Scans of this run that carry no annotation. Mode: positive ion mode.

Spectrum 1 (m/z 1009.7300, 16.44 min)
71.0737  0.01
86.0970  0.15
98.9845  0.02
104.1073  0.02
124.9999  0.09
184.0732  1.00
185.0766  0.02
815.6996  0.17
816.7026  0.03

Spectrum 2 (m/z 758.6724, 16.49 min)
57.0707  0.02
60.0817  0.01
71.0863  0.02
85.1014  0.01
86.0970  0.08
92.0211  0.02
125.0001  0.04
184.0734  0.53
185.0764  0.01
256.2998  0.01
282.2788  0.03
284.3312  0.01
312.3633  0.01
369.3523  0.01
564.6443  1.00
565.6480  0.15

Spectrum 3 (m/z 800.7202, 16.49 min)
57.0707  0.02
60.0816  0.03
71.0863  0.02
85.1015  0.01
86.0970  0.14
104.1075  0.02
116.9682  0.13
124.9999  0.08
184.0733  0.96
185.0762  0.01
195.0361  0.16
237.0828  0.14
284.3303  0.02
312.3625  0.01
564.6440  1.00
565.6475  0.17

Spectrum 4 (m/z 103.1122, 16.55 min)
53.0030  0.26
58.0658  0.12
59.0499  0.13
60.0451  0.21
60.0532  0.11
60.0815  0.06
61.0292  1.00
66.9349  0.02
67.9900  0.03
68.8830  0.02
72.0816  0.04
74.0972  0.37
79.9804  0.03

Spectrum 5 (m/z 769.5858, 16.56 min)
59.0612  0.02
60.0816  0.10
69.0707  0.02
70.0658  0.04
81.0705  0.02
82.0658  0.03
84.0814  0.03
95.0859  0.03
113.0714  0.02
128.0707  1.00
129.0741  0.03
141.0658  0.13
156.0652  0.02
173.0922  0.03
184.0732  0.08
299.2133  0.04
309.2974  0.02
310.3092  0.04
471.2983  0.60
472.3014  0.07
489.3092  0.09
769.5798  0.05

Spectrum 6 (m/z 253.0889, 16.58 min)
59.0612  1.00
90.9165  0.01
92.0205  0.04
108.9269  0.38
116.9682  0.51
126.9370  0.06
132.9628  0.10
134.9789  0.01
150.9557  0.04
150.9734  0.03
168.9839  0.26
193.0029  0.04
195.0361  0.43
211.0317  0.03

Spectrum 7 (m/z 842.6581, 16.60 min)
60.0816  0.03
86.0970  0.13
104.1075  0.01
116.9682  0.68
124.9999  0.08
134.9785  0.03
152.9888  0.02
184.0732  0.78
185.0770  0.04
195.0360  1.00
196.0397  0.02
264.2679  0.01
278.2844  0.01

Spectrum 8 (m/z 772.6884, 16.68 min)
57.0707  0.02
71.0863  0.02
83.0861  0.04
100.1125  0.17
101.1156  0.01
116.9683  0.01
184.0732  0.05
195.0361  0.02
270.3159  0.01
308.2944  0.02
340.3938  0.01
578.6594  1.00
579.6630  0.14

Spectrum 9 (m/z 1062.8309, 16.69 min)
79.0550  0.02
81.0704  0.03
83.0859  0.01
85.1018  0.02
91.0548  0.04
93.0704  0.02
95.0862  0.03
105.0705  0.02
107.0856  0.01
109.1018  0.02
116.9682  0.03
117.0701  0.01
119.0857  0.01
131.0853  0.02
184.0734  0.03
195.0356  0.03
310.3098  0.01
324.3259  1.00
325.3292  0.26
326.3328  0.01
623.5035  0.23
624.5062  0.14

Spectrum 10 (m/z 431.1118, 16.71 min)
92.0179  0.02
92.0242  0.04
116.9682  1.00
134.9788  0.05
152.9888  0.03
165.0913  0.04
195.0361  1.00
196.0394  0.02
237.0577  0.01
237.0828  0.81
238.0865  0.03

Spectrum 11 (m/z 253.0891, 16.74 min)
59.0612  1.00
90.9165  0.01
92.0212  0.03
108.9268  0.53
116.9682  0.50
126.9374  0.08
132.9629  0.13
134.9782  0.01
150.9555  0.03
168.9839  0.34
193.0025  0.04
195.0360  0.42
211.0307  0.04

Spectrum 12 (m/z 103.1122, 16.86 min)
50.0788  0.01
53.0031  0.25
55.0186  0.01
58.0660  0.15
59.0498  0.12
60.0452  0.16
60.0532  0.12
60.0816  0.11
61.0292  1.00
67.9899  0.03
72.0815  0.02
74.0972  0.31
75.1005  0.02
92.0239  0.06
95.9308  0.02

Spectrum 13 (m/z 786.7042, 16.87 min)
57.0707  0.02
71.0863  0.02
85.1018  0.01
86.0970  0.04
124.9999  0.02
184.0732  0.22
284.3309  0.02
340.3933  0.03
592.6750  1.00
593.6783  0.19

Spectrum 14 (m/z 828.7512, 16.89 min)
71.0862  0.02
85.1017  0.01
86.0970  0.01
116.9682  0.15
134.9783  0.02
184.0731  0.08
195.0360  0.17
237.0827  0.13
284.3309  0.02
340.3938  0.02
592.6750  1.00
593.6783  0.17

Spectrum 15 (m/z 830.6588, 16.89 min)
60.0816  0.02
65.9610  0.01
65.9650  0.05
71.0863  0.02
86.0970  0.08
116.9682  0.67
117.9714  0.02
124.9999  0.05
134.9783  0.03
152.9891  0.03
184.0732  0.51
185.0769  0.02
195.0360  0.95
196.0394  0.06
237.0828  0.14
238.0861  0.04
284.3304  0.02
285.3340  0.01
340.3929  0.02
592.6752  0.20
593.6783  1.00
594.6815  0.29

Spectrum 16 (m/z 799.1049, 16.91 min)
86.0970  0.02
92.0220  0.02
184.0734  0.16
217.0179  1.00
218.0211  0.02
411.0465  0.25

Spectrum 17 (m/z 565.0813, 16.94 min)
57.0707  0.02
71.0862  0.02
92.0185  0.01
116.9682  0.65
118.9838  0.04
134.9786  0.03
152.9890  0.02
159.0149  0.03
161.0306  0.02
184.8559  0.03
192.8978  0.03
195.0361  1.00
196.0392  0.03
252.9551  0.01
268.9495  0.06
284.3312  0.02
284.9460  0.01
310.9964  0.06
329.0071  0.09
353.0443  0.03
371.0541  0.69
372.0570  0.04

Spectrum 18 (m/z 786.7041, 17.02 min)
57.0708  0.03
71.0862  0.02
85.1018  0.01
86.0970  0.02
124.9997  0.01
184.0733  0.11
284.3311  0.03
340.3936  0.03
592.6753  1.00
593.6783  0.17

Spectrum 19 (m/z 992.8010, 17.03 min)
69.0706  0.03
71.0863  0.03
81.0705  0.06
83.0861  0.03
93.0705  0.03
95.0862  0.05
97.1015  0.03
98.0607  0.04
109.1015  0.03
116.9682  0.12
121.1015  0.03
184.0735  0.08
195.0359  0.13
282.2791  0.43
283.2827  0.03
306.2792  0.27
308.2947  1.00
309.2975  0.07
310.3104  0.39
311.3132  0.04
587.5379  0.06
613.5533  0.04

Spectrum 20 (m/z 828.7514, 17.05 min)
71.0862  0.02
85.1017  0.01
116.9682  0.20
134.9786  0.02
184.0732  0.06
195.0361  0.22
237.0827  0.14
284.3312  0.03
340.3939  0.02
592.6752  1.00
593.6785  0.15

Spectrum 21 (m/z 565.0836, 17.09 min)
92.0236  0.01
116.9682  0.58
118.9838  0.04
134.9787  0.03
152.9892  0.02
159.0147  0.03
161.0304  0.01
184.8561  0.03
192.8973  0.03
195.0360  1.00
196.0396  0.02
252.9551  0.01
268.9496  0.06
295.0016  0.01
310.9965  0.05
329.0071  0.09
353.0433  0.03
371.0541  0.70
372.0576  0.04

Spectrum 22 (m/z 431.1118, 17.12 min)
92.0234  0.03
116.9682  0.94
134.9786  0.07
152.9889  0.04
165.0910  0.03
195.0361  1.00
196.0397  0.02
237.0828  0.75
238.0862  0.03

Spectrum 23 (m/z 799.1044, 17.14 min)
58.0658  0.01
60.0814  0.01
69.0705  0.02
81.0704  0.01
86.0970  0.04
92.0186  0.01
92.0250  0.01
124.9998  0.02
184.0732  0.19
195.0358  0.01
217.0178  1.00
218.0214  0.03
262.2526  0.03
264.2687  0.03
324.3251  0.02
411.0464  0.23
412.0500  0.01

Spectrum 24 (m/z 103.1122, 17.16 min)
53.0031  0.20
53.9984  0.02
58.0660  0.17
59.0500  0.11
60.0452  0.23
60.0533  0.11
60.0815  0.16
61.0292  1.00
67.9900  0.04
72.0813  0.03
74.0971  0.40
86.0610  0.03
95.9574  0.02

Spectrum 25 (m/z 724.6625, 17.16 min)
57.0707  0.01
59.0612  0.58
60.0816  1.00
67.0550  0.01
69.0707  0.02
71.0863  0.02
81.0705  0.03
83.0862  0.02
95.0860  0.04
97.1016  0.01
107.0856  0.01
109.1016  0.03
119.0853  0.01
121.1015  0.01
123.1170  0.01
135.1170  0.03
147.1166  0.03
161.1322  0.03
175.1483  0.01
369.3421  0.26
369.3938  0.02
370.3459  0.03

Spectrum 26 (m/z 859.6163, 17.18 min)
60.0816  0.01
81.0703  0.01
86.0969  0.06
92.0207  0.01
95.0861  0.01
116.9682  0.65
124.9999  0.03
134.9785  0.03
152.9887  0.02
184.0732  0.33
185.0770  0.02
195.0360  1.00
196.0393  0.02
369.3510  0.01

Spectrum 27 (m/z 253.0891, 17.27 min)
59.0612  1.00
90.9163  0.03
92.0194  0.03
92.0256  0.01
98.9847  0.01
108.9269  0.59
116.9682  0.52
126.9372  0.10
132.9629  0.15
134.9788  0.01
150.9555  0.04
150.9736  0.04
168.9839  0.44
193.0027  0.03
195.0361  0.45
211.0309  0.05

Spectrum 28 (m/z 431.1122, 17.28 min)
116.9683  0.92
134.9787  0.06
152.9893  0.03
165.0910  0.03
195.0362  1.00
196.0395  0.03
237.0829  0.87
238.0867  0.03

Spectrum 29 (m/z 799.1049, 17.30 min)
86.0970  0.02
125.0000  0.01
184.0733  0.11
217.0179  1.00
218.0211  0.03
393.0359  0.01
411.0466  0.24
412.0506  0.01

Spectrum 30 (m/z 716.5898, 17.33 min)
57.0707  0.01
67.0548  0.01
69.0706  0.02
71.0861  0.02
73.0290  0.01
81.0704  0.02
92.0226  0.02
95.0862  0.02
109.1013  0.01
116.9682  0.68
134.9783  0.03
152.9891  0.03
165.0911  0.03
195.0362  1.00
196.0398  0.02
282.2793  0.14
283.2828  0.02
337.2736  0.05

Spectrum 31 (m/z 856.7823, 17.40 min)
68.9638  0.01
68.9680  0.05
71.0862  0.02
85.1018  0.01
116.9681  0.15
134.9785  0.01
184.0732  0.02
195.0360  0.20
237.0826  0.14
312.3619  0.02
340.3932  0.02
620.7062  1.00
621.7097  0.18

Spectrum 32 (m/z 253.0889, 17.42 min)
59.0612  1.00
90.9165  0.01
108.9269  0.56
116.9682  0.56
126.9372  0.11
132.9629  0.12
150.9565  0.05
150.9733  0.03
168.9839  0.39
193.0035  0.05
193.0192  0.01
195.0361  0.46
211.0133  0.01
211.0312  0.05

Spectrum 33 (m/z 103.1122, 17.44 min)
53.0031  0.29
58.0659  0.15
59.0499  0.17
60.0453  0.25
60.0532  0.15
60.0815  0.12
61.0292  1.00
67.9899  0.04
72.0816  0.03
74.0971  0.33
89.9967  0.03
92.0208  0.07

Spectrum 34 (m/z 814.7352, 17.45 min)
57.0707  0.02
68.9640  0.02
68.9682  0.05
71.0863  0.02
85.1017  0.01
86.0969  0.02
124.9997  0.01
184.0733  0.15
312.3621  0.02
340.3928  0.02
620.7063  1.00
621.7098  0.15

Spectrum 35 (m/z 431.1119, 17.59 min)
92.0202  0.03
116.9682  0.89
134.9786  0.07
152.9892  0.03
165.0906  0.02
195.0360  1.00
196.0394  0.02
237.0827  0.80
238.0869  0.03

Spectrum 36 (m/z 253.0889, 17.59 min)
59.0612  1.00
90.9164  0.03
98.9847  0.01
108.9268  0.63
116.9682  0.48
126.9371  0.12
132.9630  0.16
134.9784  0.02
150.9557  0.03
150.9734  0.04
168.9839  0.46
193.0026  0.04
195.0361  0.44
211.0309  0.06

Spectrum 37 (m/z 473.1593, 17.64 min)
59.0611  0.05
89.0306  0.01
116.9681  0.93
134.9788  0.08
152.9889  0.02
195.0360  1.00
196.0390  0.02
217.1147  0.01
237.0827  0.69
237.1206  0.01
238.0875  0.02
413.2655  0.02
431.4109  0.01
449.7200  0.01

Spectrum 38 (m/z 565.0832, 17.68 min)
116.9682  0.61
118.9838  0.05
134.9782  0.02
152.9888  0.01
159.0146  0.03
161.0304  0.01
184.8560  0.03
192.8972  0.02
195.0360  1.00
196.0391  0.02
252.9551  0.01
268.9492  0.06
295.0011  0.02
310.9962  0.06
329.0072  0.11
353.0446  0.03
371.0540  0.71
372.0583  0.03

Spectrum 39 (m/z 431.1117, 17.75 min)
60.0816  0.02
116.9681  0.96
134.9785  0.07
152.9889  0.04
165.0911  0.01
195.0360  1.00
196.0395  0.02
237.0827  0.80
238.0863  0.02

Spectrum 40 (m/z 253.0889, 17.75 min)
59.0611  1.00
90.9163  0.03
92.0216  0.02
108.9267  0.61
116.9681  0.52
126.9369  0.11
132.9628  0.14
134.9786  0.02
150.9559  0.04
150.9737  0.03
168.9837  0.43
193.0031  0.03
195.0358  0.48
211.0311  0.05

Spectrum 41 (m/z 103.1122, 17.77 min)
53.0031  0.22
53.9983  0.03
54.0110  0.02
58.0660  0.19
59.0498  0.12
60.0453  0.22
60.0533  0.10
60.0815  0.14
61.0292  1.00
67.9900  0.03
72.0815  0.05
74.0971  0.38
75.1005  0.02
75.9469  0.02
82.9778  0.02
84.0814  0.03

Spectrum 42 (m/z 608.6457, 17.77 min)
57.0707  0.04
58.0660  0.01
59.0612  1.00
69.0706  0.01
71.0863  0.03
85.1017  0.02
89.0604  0.01
102.0555  0.02
284.3308  0.02
285.3360  0.01
550.5919  0.06

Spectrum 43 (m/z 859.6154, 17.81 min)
60.0452  0.04
67.0549  0.04
69.0705  0.03
81.0705  0.05
95.0860  0.05
116.9682  0.65
134.9785  0.02
195.0360  1.00
196.0390  0.03
242.2476  0.04
250.2528  0.03
280.2634  0.09
298.2739  0.11
299.2776  0.02
316.2844  0.26
317.2881  0.05
560.5060  0.19
561.5086  0.10
578.5135  0.07
579.5169  0.03
596.5617  0.05
597.5641  0.03

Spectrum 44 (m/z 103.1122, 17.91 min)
53.0029  0.23
58.0634  0.04
58.0660  0.25
59.0499  0.08
60.0453  0.16
60.0532  0.16
60.0815  0.09
61.0292  1.00
74.0973  0.36
84.0817  0.04

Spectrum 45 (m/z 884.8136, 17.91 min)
67.0550  0.01
71.0862  0.02
72.0784  0.02
72.0829  0.05
81.0706  0.01
85.1017  0.02
95.0859  0.02
116.9682  0.15
134.9785  0.01
195.0361  0.17
237.0828  0.14
340.3933  0.05
648.7375  1.00
649.7406  0.18

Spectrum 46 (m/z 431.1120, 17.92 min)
85.0654  0.01
116.9682  0.86
134.9786  0.06
152.9892  0.04
165.0906  0.02
195.0360  1.00
196.0397  0.01
226.9515  0.01
237.0578  0.02
237.0626  0.01
237.0827  0.76
237.1073  0.02
238.0868  0.02

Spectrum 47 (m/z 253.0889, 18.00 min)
59.0612  1.00
90.9165  0.02
92.0217  0.04
108.9269  0.42
116.9682  0.50
126.9370  0.07
132.9631  0.10
134.9785  0.01
150.9558  0.03
150.9740  0.03
168.9839  0.30
193.0040  0.02
195.0361  0.49
211.0314  0.04

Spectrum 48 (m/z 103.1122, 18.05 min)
53.0031  0.27
58.0659  0.14
59.0499  0.13
60.0453  0.19
60.0533  0.15
60.0815  0.09
61.0292  1.00
67.9901  0.02
74.0972  0.31

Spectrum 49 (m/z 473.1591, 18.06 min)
59.0612  0.04
84.9088  0.01
92.0225  0.06
111.0367  0.01
116.9683  0.90
134.9786  0.07
152.9888  0.02
195.0361  1.00
237.0829  0.86
237.1072  0.02
238.0862  0.05
394.7054  0.01
413.2639  0.01

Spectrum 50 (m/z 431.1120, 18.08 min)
116.9682  0.92
134.9783  0.06
152.9892  0.03
165.0907  0.02
195.0361  1.00
196.0399  0.02
237.0828  0.81
238.0865  0.02

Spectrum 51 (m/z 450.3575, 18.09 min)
57.0707  0.05
59.0612  0.23
60.0816  1.00
71.0862  0.09
72.0894  0.01
73.0289  0.01
85.1019  0.05
86.1052  0.03
149.0232  0.28
150.0269  0.05
151.0287  0.01
167.0341  0.04
405.3565  0.02

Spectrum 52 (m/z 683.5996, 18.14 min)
55.0187  0.51
57.0706  0.05
61.0113  0.01
71.0862  0.04
73.0290  0.09
83.0860  0.01
85.1018  0.02
87.0268  0.01
89.0061  0.51
92.0192  0.03
92.0254  0.01
95.0858  0.03
115.0214  0.27
143.0160  1.00
144.0188  0.03
161.0267  0.08
179.0374  0.01
367.3346  0.05
385.3472  0.03
413.3081  0.26
414.3110  0.04
429.0907  0.01

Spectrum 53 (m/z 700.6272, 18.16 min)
55.0187  0.45
57.0707  0.02
59.0610  0.01
60.0814  0.01
61.0115  0.02
71.0861  0.03
73.0291  0.10
85.1018  0.02
87.0268  0.02
89.0061  0.53
92.0245  0.01
105.0008  0.03
115.0214  0.32
143.0160  1.00
144.0194  0.02
161.0265  0.08
179.0372  0.02
413.3080  0.49
414.3113  0.05
431.3188  0.03
683.6006  0.10
684.6065  0.02

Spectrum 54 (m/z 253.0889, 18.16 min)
59.0612  1.00
90.9165  0.03
98.9848  0.02
108.9268  0.69
116.9682  0.47
126.9372  0.12
132.9629  0.15
134.9786  0.01
150.9555  0.04
150.9738  0.02
168.9839  0.51
193.0038  0.04
193.0190  0.01
195.0360  0.44
211.0308  0.05

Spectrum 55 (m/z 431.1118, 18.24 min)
116.9682  0.92
134.9786  0.06
152.9889  0.03
165.0908  0.03
195.0361  1.00
196.0395  0.03
237.0580  0.01
237.0828  0.77
238.0870  0.02

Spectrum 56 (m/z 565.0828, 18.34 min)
116.9681  0.62
118.9836  0.04
134.9785  0.02
152.9888  0.02
159.0148  0.03
161.0306  0.02
184.8559  0.03
192.8979  0.02
195.0359  1.00
196.0391  0.03
268.9492  0.07
295.0023  0.01
310.9960  0.05
329.0069  0.08
353.0437  0.03
371.0539  0.64
372.0564  0.03

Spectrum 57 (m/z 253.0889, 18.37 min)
59.0612  1.00
90.9166  0.01
92.0203  0.04
108.9269  0.69
116.9682  0.52
126.9372  0.12
132.9630  0.17
134.9790  0.01
150.9556  0.04
150.9738  0.04
168.9839  0.49
193.0034  0.03
195.0361  0.45
211.0302  0.07

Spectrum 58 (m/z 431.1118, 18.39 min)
92.0212  0.03
116.9682  0.91
134.9787  0.06
152.9889  0.03
194.0526  0.02
195.0361  1.00
196.0399  0.03
237.0828  0.85
238.0856  0.03

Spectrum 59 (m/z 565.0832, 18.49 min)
116.9682  0.65
118.9838  0.04
130.9838  0.01
134.9783  0.02
152.9891  0.02
159.0146  0.03
161.0306  0.02
184.8561  0.04
192.8978  0.02
195.0360  1.00
196.0394  0.03
252.9541  0.01
268.9495  0.08
295.0023  0.02
310.9967  0.07
329.0069  0.10
353.0434  0.03
371.0541  0.75
372.0571  0.04

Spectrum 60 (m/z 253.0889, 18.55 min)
59.0612  1.00
108.9268  0.49
116.9682  0.52
126.9372  0.08
132.9630  0.10
134.9787  0.02
150.9561  0.03
150.9738  0.03
168.9839  0.35
193.0032  0.02
193.0205  0.02
195.0361  0.45
211.0310  0.05

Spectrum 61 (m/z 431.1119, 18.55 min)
92.0228  0.04
116.9682  0.87
134.9785  0.07
152.9891  0.03
165.0909  0.01
195.0361  1.00
196.0396  0.03
237.0578  0.01
237.0828  0.71
238.0865  0.03

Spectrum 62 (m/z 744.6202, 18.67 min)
57.0706  0.04
58.0659  0.04
71.0861  0.04
85.1014  0.01
86.0604  0.01
95.0855  0.02
116.9682  0.62
134.9780  0.02
152.9888  0.02
184.0733  0.02
195.0360  0.87
196.0393  0.01
282.3148  0.06
296.3312  0.04
550.5919  1.00
551.5951  0.17

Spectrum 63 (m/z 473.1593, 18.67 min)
59.0611  0.02
116.9682  0.86
134.9783  0.07
152.9889  0.03
195.0360  1.00
196.0396  0.01
237.0577  0.01
237.0827  0.77
238.0863  0.03
413.2632  0.01

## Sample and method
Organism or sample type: Homo sapiens
Instrument: Q-Exactive MS
Study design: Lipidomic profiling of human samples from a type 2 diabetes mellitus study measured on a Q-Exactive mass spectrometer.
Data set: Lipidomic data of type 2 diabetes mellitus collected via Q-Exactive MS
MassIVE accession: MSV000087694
